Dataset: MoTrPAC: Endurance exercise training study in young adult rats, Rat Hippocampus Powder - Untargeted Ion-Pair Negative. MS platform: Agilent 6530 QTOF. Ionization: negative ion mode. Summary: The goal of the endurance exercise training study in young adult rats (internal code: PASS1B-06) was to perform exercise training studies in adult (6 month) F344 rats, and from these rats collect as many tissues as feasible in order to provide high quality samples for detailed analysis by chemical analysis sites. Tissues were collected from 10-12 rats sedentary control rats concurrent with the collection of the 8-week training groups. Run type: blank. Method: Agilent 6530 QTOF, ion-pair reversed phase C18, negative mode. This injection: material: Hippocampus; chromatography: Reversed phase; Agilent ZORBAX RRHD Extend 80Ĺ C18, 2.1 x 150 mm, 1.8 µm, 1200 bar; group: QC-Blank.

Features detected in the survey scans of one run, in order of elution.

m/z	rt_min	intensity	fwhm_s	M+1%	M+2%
1024.009	14.42	1.6e3	11	-	-
937.997	14.42	1.6e3	18	-	-
787.221	14.42	1.6e3	6	-	-
545.264	14.42	1.5e3	26	-	-
1127.120	14.42	1.5e3	6	-	-
1014.996	14.42	1.4e3	18	-	-
491.304	14.42	1.3e3	16	-	-
901.999	14.42	1.1e3	25	-	-
896.004	14.42	1.0e3	14	-	-
904.998	14.42	9.9e2	11	-	-
1146.114	14.42	8.7e2	8	-	-
558.270	14.42	8.6e2	10	-	-
1056.008	14.44	1.9e3	18	71	-
988.018	14.44	1.8e3	5	-	-
948.007	14.44	1.7e3	24	58	-
1096.020	14.44	1.7e3	7	-	-
1004.004	14.44	1.7e3	14	-	-
966.008	14.44	1.6e3	15	-	-
639.044	14.44	1.4e3	5	-	-
957.169	14.44	1.4e3	6	-	-
928.999	14.44	1.3e3	20	-	-
392.960	14.44	1.3e3	14	-	-
942.998	14.44	1.2e3	12	-	-
893.999	14.44	1.2e3	11	-	-
1103.186	14.44	1.1e3	6	-	-
924.998	14.44	1.1e3	14	-	-
618.282	14.44	9.7e2	5	-	-
873.202	14.44	7.7e2	5	-	-
283.256	14.46	2.0e3	14	-	-
1106.020	14.46	2.0e3	7	-	-
1028.009	14.46	1.9e3	20	-	-
1138.029	14.46	1.9e3	16	-	-
976.004	14.46	1.9e3	20	-	-
1036.020	14.46	1.9e3	23	-	-
1046.008	14.46	1.8e3	10	-	-
1042.018	14.46	1.8e3	6	-	-
316.913	14.46	1.7e3	13	-	-
952.005	14.46	1.6e3	15	-	-
1030.998	14.46	1.5e3	24	-	-
972.015	14.46	1.5e3	6	-	-
495.320	14.46	1.4e3	8	-	-
1163.011	14.46	1.3e3	6	-	-
551.017	14.46	1.2e3	14	-	-
951.003	14.46	1.1e3	14	-	-
472.250	14.46	9.5e2	6	-	-
888.998	14.46	9.4e2	8	-	-
1066.010	14.47	2.1e3	16	-	-
1126.015	14.47	1.9e3	14	-	-
1137.008	14.47	1.5e3	12	-	-
986.017	14.47	1.5e3	4	-	-
1079.009	14.47	1.4e3	8	-	-
481.290	14.47	1.4e3	13	-	-
899.987	14.47	1.3e3	20	-	-
959.002	14.47	1.2e3	7	-	-
903.998	14.47	9.7e2	12	-	-
635.992	14.47	8.1e2	13	-	-
1022.018	14.49	2.0e3	9	-	-
1136.024	14.49	1.9e3	20	-	-
970.003	14.49	1.8e3	11	-	-
1192.026	14.49	1.7e3	20	-	-
498.285	14.49	1.7e3	13	-	-
993.001	14.49	1.2e3	8	-	-
727.573	14.49	1.2e3	13	-	-
562.913	14.49	9.1e2	7	-	-
895.001	14.49	7.4e2	6	-	-
1003.005	14.51	1.6e3	12	-	-
1099.018	14.51	1.6e3	6	-	-
1157.026	14.51	1.4e3	11	-	-
1064.020	14.52	1.9e3	8	-	-
377.181	14.52	1.7e3	8	-	-
528.460	14.52	1.5e3	8	-	-
553.992	14.52	1.3e3	12	-	-
477.940	14.52	1.3e3	13	-	-
493.326	14.52	1.3e3	13	-	-
1073.014	14.52	1.2e3	13	-	-
973.005	14.52	1.0e3	15	-	-
1039.209	14.52	8.4e2	7	-	-
1086.008	14.54	1.9e3	12	-	-
1124.002	14.54	1.8e3	11	-	-
100.931	14.54	1.6e3	35	-	-
255.226	14.54	1.4e3	8	-	-
918.002	14.54	1.3e3	22	90	-
307.989	14.54	1.0e3	14	-	-
395.936	14.54	8.5e2	17	-	-
931.991	14.56	1.6e3	21	-	-
1150.012	14.56	1.5e3	9	-	-
1023.994	14.56	1.4e3	7	-	-
969.013	14.56	1.1e3	8	-	-
546.268	14.56	8.9e2	8	-	-
586.315	14.57	2.0e3	13	-	-
1186.017	14.57	1.8e3	6	-	-
399.313	14.57	1.4e3	13	-	-
985.999	14.57	1.4e3	8	-	-
940.010	14.57	1.2e3	17	-	-
598.956	14.57	1.1e3	10	-	-
888.005	14.57	1.1e3	8	-	-
897.985	14.57	9.9e2	7	-	-
601.928	14.57	9.6e2	13	-	-
924.003	14.57	9.5e2	4	-	-
1146.008	14.59	1.8e3	9	-	-
323.161	14.59	1.6e3	8	-	-
1180.026	14.59	1.5e3	12	-	-
280.152	14.59	1.5e3	11	-	-
1193.009	14.59	1.4e3	10	-	-
513.977	14.59	1.4e3	14	-	-
574.292	14.59	1.4e3	6	-	-
1042.003	14.59	1.3e3	6	-	-
961.992	14.59	1.2e3	7	-	-
1098.999	14.59	1.2e3	6	-	-
631.291	14.59	1.1e3	5	-	-
609.313	14.59	8.4e2	6	-	-
554.285	14.61	1.8e3	19	-	-
305.015	14.61	1.8e3	12	-	-
573.338	14.61	1.7e3	8	-	-
1130.010	14.61	1.5e3	10	-	-
955.990	14.61	1.5e3	6	-	-
1058.005	14.61	1.4e3	6	-	-
607.364	14.61	1.4e3	5	-	-
565.317	14.61	1.4e3	4	-	-
1044.000	14.61	1.3e3	6	-	-
1077.991	14.61	1.2e3	6	-	-
1117.216	14.61	1.1e3	7	-	-
896.967	14.61	1.0e3	8	-	-
1032.986	14.61	9.4e2	6	-	-
392.965	14.62	1.9e3	12	-	-
824.533	14.62	1.8e3	5	-	-
1094.006	14.62	1.8e3	6	-	-
570.317	14.62	1.6e3	8	-	-
727.623	14.62	1.4e3	10	-	-
1034.992	14.62	1.1e3	7	100	-
1043.020	14.64	1.1e3	16	-	-
1129.040	14.64	8.4e2	5	-	-
1070.018	14.66	1.2e3	16	-	-
1121.018	14.66	1.0e3	7	-	-
732.290	14.66	9.1e2	7	-	-
816.285	14.67	2.0e3	5	49	-
563.128	14.67	1.9e3	5	-	-
1198.041	14.67	1.7e3	12	-	-
556.285	14.67	1.5e3	12	-	-
1064.029	14.67	1.4e3	5	-	-
1062.017	14.67	1.4e3	19	-	-
1188.040	14.67	1.4e3	14	-	-
647.329	14.67	1.4e3	5	-	-
586.328	14.67	1.3e3	17	52	-
1076.977	14.67	1.3e3	8	-	-
484.278	14.67	1.3e3	22	-	-
1092.029	14.67	1.3e3	8	52	103
565.334	14.67	1.3e3	21	-	-
1000.025	14.67	1.3e3	10	-	-
551.323	14.67	1.3e3	25	-	-
632.282	14.67	1.3e3	17	-	-
1118.031	14.67	1.2e3	14	-	-
1109.029	14.67	1.2e3	13	-	-
1066.024	14.67	1.2e3	16	70	97
1112.024	14.67	1.1e3	15	-	-
1088.027	14.67	1.1e3	10	-	-
471.265	14.67	1.1e3	5	-	-
512.310	14.67	1.1e3	8	-	-
1153.027	14.67	1.1e3	13	109	-
1132.035	14.67	1.0e3	9	-	-
1042.031	14.67	1.0e3	10	-	-
1125.025	14.67	9.9e2	8	-	-
1171.029	14.67	9.6e2	5	-	-
1165.034	14.67	8.6e2	11	-	-
1183.022	14.67	8.5e2	8	-	-
1120.034	14.69	1.6e3	7	-	-
1122.032	14.69	1.5e3	14	-	-
199.169	14.69	1.5e3	5	-	-
560.153	14.69	1.4e3	9	-	-
323.170	14.69	1.4e3	7	-	-
1128.038	14.69	1.4e3	11	-	-
1182.033	14.69	1.3e3	16	-	-
1016.030	14.69	1.3e3	10	-	-
1078.019	14.69	1.3e3	10	-	-
994.022	14.69	1.3e3	14	-	-
1054.025	14.69	1.2e3	12	-	-
573.354	14.69	1.2e3	5	-	-
557.178	14.69	1.2e3	5	-	-
1022.022	14.69	1.2e3	13	-	-
1058.028	14.69	1.1e3	11	67	-
607.377	14.69	1.1e3	10	-	-
738.055	14.69	1.1e3	5	-	-
1039.018	14.69	9.1e2	4	-	-
618.301	14.69	8.8e2	8	-	-
1167.041	14.69	7.9e2	7	-	-
1159.037	14.69	7.8e2	8	-	-
1168.027	14.71	1.4e3	22	-	-
1140.029	14.71	1.3e3	7	-	-
1053.029	14.71	1.1e3	10	-	-
1117.240	14.71	1.1e3	8	-	-
1157.041	14.71	9.9e2	9	-	-
1177.020	14.71	9.9e2	10	-	-
807.018	14.71	8.4e2	32	-	-
568.355	14.71	8.2e2	5	-	-
495.335	14.72	1.5e3	26	-	-
1189.037	14.72	1.2e3	9	-	-
472.339	14.72	1.1e3	20	-	-
1196.040	14.72	1.0e3	7	-	-
966.024	14.72	1.0e3	8	-	-
653.079	14.72	1.0e3	7	-	-
806.623	14.72	9.6e2	4	-	-
970.027	14.72	9.2e2	5	-	-
998.018	14.72	9.1e2	11	-	-
1114.024	14.72	9.0e2	17	-	-
485.279	14.72	8.9e2	11	-	-
1101.029	14.72	8.7e2	10	-	-
1127.023	14.72	8.6e2	10	-	-
1057.014	14.72	7.7e2	4	-	-
468.281	14.74	1.3e3	5	-	-
823.614	14.74	1.3e3	17	-	-
1070.029	14.74	1.2e3	15	-	-
1040.026	14.74	1.1e3	16	73	-
704.267	14.74	1.1e3	6	-	-
1019.027	14.74	9.1e2	8	-	-
799.767	14.74	7.4e2	5	-	-
556.297	14.76	1.3e3	14	-	-
910.995	14.76	1.1e3	12	-	-
475.327	14.76	1.1e3	9	-	-
1150.030	14.76	1.0e3	5	64	-
131.945	14.76	1.0e3	8	-	-
1026.022	14.76	9.8e2	9	-	-
498.312	14.77	1.2e3	19	-	-
568.312	14.77	1.1e3	11	-	-
637.061	14.77	1.0e3	7	-	-
382.130	14.77	1.0e3	23	-	-
894.951	14.77	9.1e2	8	-	-
449.943	14.77	8.4e2	5	-	-
395.155	14.77	8.3e2	9	-	-
298.156	14.79	1.5e3	5	-	-
1183.031	14.79	9.2e2	12	-	-
968.015	14.79	8.7e2	7	-	-
557.285	14.79	8.6e2	8	-	-
1074.016	14.79	8.6e2	8	-	-
892.001	14.79	8.2e2	5	-	-
783.088	14.79	8.0e2	7	-	-
1026.035	14.79	7.8e2	13	-	-
621.393	14.81	1.6e3	5	-	-
914.275	14.81	1.5e3	9	-	-
1152.031	14.81	1.3e3	18	-	-
542.307	14.81	1.2e3	31	-	-
1092.013	14.81	1.1e3	15	-	-
653.300	14.81	1.1e3	6	-	-
667.096	14.81	1.1e3	14	-	-
1186.028	14.81	1.0e3	9	-	-
744.318	14.81	1.0e3	14	-	-
545.282	14.81	9.9e2	18	-	-
1102.017	14.81	9.8e2	6	-	-
1117.034	14.81	9.5e2	12	-	-
1010.016	14.81	8.9e2	11	-	-
1084.228	14.81	8.7e2	14	-	-
577.145	14.82	1.7e3	10	-	-
571.332	14.82	1.6e3	24	-	-
579.348	14.82	1.5e3	11	43	-
574.169	14.82	1.3e3	10	-	-
659.343	14.82	1.3e3	14	-	-
1176.008	14.82	1.2e3	7	-	-
571.193	14.82	1.1e3	8	-	-
378.157	14.84	1.6e3	5	-	-
852.585	14.84	1.6e3	9	-	-
480.927	14.84	1.2e3	39	-	-
1007.006	14.84	1.1e3	13	-	-
1170.021	14.84	9.7e2	21	-	-
1180.019	14.84	9.1e2	8	-	-
1046.282	14.84	9.1e2	10	-	-
552.372	14.84	9.0e2	10	-	-
675.353	14.84	8.2e2	7	-	-
615.443	14.84	7.4e2	7	-	-
491.323	14.86	2.0e3	27	-	-
660.342	14.86	1.2e3	11	-	-
637.361	14.86	1.1e3	10	-	-
555.304	14.86	1.1e3	24	-	-
1085.853	14.86	1.0e3	10	-	-
836.053	14.87	2.0e3	12	-	-
829.298	14.87	1.3e3	16	-	-
1124.008	14.87	1.2e3	12	-	-
62.986	14.87	9.5e2	23	-	-
1170.834	14.87	9.4e2	7	-	-
592.394	14.87	9.2e2	10	-	-
307.195	14.87	8.6e2	7	-	-
1183.223	14.89	1.6e3	11	-	-
582.118	14.89	1.2e3	7	-	-
497.141	14.89	1.2e3	10	-	-
1128.336	14.89	1.1e3	12	-	-
1175.963	14.89	1.0e3	7	-	-
656.171	14.89	8.9e2	9	-	-
1156.037	14.89	8.0e2	4	-	-
1043.361	14.89	7.5e2	9	-	-
475.330	14.91	2.0e3	34	-	-
435.211	14.91	1.8e3	6	-	-
415.353	14.91	1.8e3	11	-	-
759.339	14.91	1.7e3	9	56	-
367.214	14.91	1.6e3	7	-	-
1106.507	14.91	9.3e2	9	-	-
845.314	14.91	8.8e2	9	-	-
824.609	14.91	7.9e2	23	-	-
507.352	14.91	7.4e2	6	-	-
674.360	14.92	2.1e3	10	-	-
467.312	14.92	1.9e3	6	-	-
1006.012	14.92	1.8e3	23	-	-
1176.965	14.92	1.3e3	8	-	-
1131.258	14.92	1.0e3	17	-	-
618.297	14.92	1.0e3	13	-	-
837.052	14.92	1.0e3	11	-	-
961.306	14.92	8.7e2	11	-	-
584.347	14.92	8.2e2	14	-	-
524.283	14.94	1.3e3	7	-	-
1184.225	14.94	8.8e2	12	-	-
463.327	14.94	8.7e2	10	-	-
629.319	14.96	1.4e3	5	-	-
411.240	14.96	7.9e2	6	-	-
552.364	14.97	1.2e3	5	-	-
732.622	14.97	9.8e2	33	-	-
630.518	14.97	9.7e2	31	-	-
1067.997	14.97	8.7e2	7	-	-
360.290	14.97	8.0e2	4	-	-
768.922	14.97	7.4e2	13	-	-
554.302	14.99	2.0e3	39	-	-
399.323	15.01	1.4e3	38	-	-
677.402	15.01	1.2e3	5	-	-
346.296	15.01	9.9e2	57	-	-
508.308	15.01	8.2e2	8	-	-
891.995	15.01	7.8e2	24	-	-
791.591	15.01	7.6e2	16	-	-
806.606	15.02	7.9e2	8	-	-
578.347	15.04	1.8e3	6	-	-
1188.978	15.04	1.6e3	13	42	-
349.206	15.04	1.4e3	7	-	-
509.290	15.04	1.3e3	7	-	-
476.330	15.04	1.0e3	26	-	-
132.924	15.06	2.0e3	42	-	-
1075.972	15.06	1.2e3	51	-	-
568.353	15.06	1.0e3	21	-	-
531.412	15.06	7.7e2	26	-	-
1103.999	15.07	2.0e3	12	34	-
526.459	15.07	1.4e3	7	-	-
503.207	15.07	1.1e3	12	-	-
519.366	15.07	9.8e2	4	-	-
307.194	15.09	1.7e3	9	-	-
426.178	15.09	9.8e2	11	-	-
506.181	15.09	8.5e2	8	-	-
310.971	15.09	8.2e2	20	-	-
698.291	15.09	7.5e2	5	-	-
281.248	15.09	7.5e2	37	-	-
1173.952	15.09	7.3e2	11	-	-
492.324	15.11	9.4e2	33	-	-
790.587	15.11	8.8e2	30	-	-
508.223	15.12	1.6e3	7	-	-
585.460	15.12	1.2e3	4	-	-
284.268	15.14	8.7e2	8	-	-
508.315	15.17	9.5e2	17	-	-
806.618	15.17	8.2e2	10	-	-
367.231	15.19	1.5e3	11	-	-
467.286	15.19	1.1e3	17	-	-
545.286	15.19	9.7e2	22	-	-
768.928	15.19	8.2e2	10	-	-
692.870	15.19	8.1e2	17	-	-
484.280	15.21	1.1e3	9	-	-
568.315	15.22	1.7e3	17	-	-
566.502	15.22	1.6e3	8	24	-
346.321	15.22	1.1e3	4	-	-
1124.001	15.22	8.7e2	39	-	-
469.284	15.24	2.0e3	6	-	-
760.426	15.24	1.7e3	6	-	-
357.311	15.24	9.3e2	8	-	-
599.473	15.24	9.0e2	18	-	-
526.460	15.26	1.6e3	5	-	-
869.566	15.26	1.0e3	30	-	-
799.767	15.26	1.0e3	28	-	-
1005.013	15.26	7.8e2	7	-	-
743.814	15.26	7.6e2	45	-	-
280.159	15.27	1.4e3	16	-	-
513.311	15.27	1.3e3	8	-	-
398.924	15.27	1.0e3	58	-	-
811.603	15.27	8.8e2	8	-	-
353.215	15.29	1.6e3	4	-	-
377.191	15.29	1.5e3	38	39	-
569.317	15.29	8.7e2	6	-	-
277.217	15.31	8.2e2	7	-	-
639.324	15.32	1.9e3	7	-	-
1067.186	15.32	1.8e3	6	51	-
1152.162	15.32	1.7e3	8	62	-
636.348	15.32	1.3e3	10	45	-
391.207	15.32	1.2e3	4	-	-
473.210	15.32	1.0e3	6	-	-
552.374	15.32	8.8e2	10	-	-
351.222	15.34	1.6e3	7	-	-
394.181	15.34	1.4e3	7	-	-
321.211	15.36	1.6e3	7	-	-
565.905	15.36	9.2e2	80	-	-
472.262	15.36	8.0e2	16	-	-
328.198	15.37	1.3e3	24	-	-
568.344	15.37	7.4e2	14	-	-
618.295	15.39	7.9e2	10	-	-
912.764	15.41	8.9e2	37	-	-
806.623	15.41	8.6e2	24	-	-
838.268	15.42	1.3e3	7	-	-
1066.933	15.42	1.0e3	12	-	-
1151.913	15.42	8.8e2	71	-	-
662.365	15.42	8.6e2	8	-	-
719.988	15.42	7.5e2	25	-	-
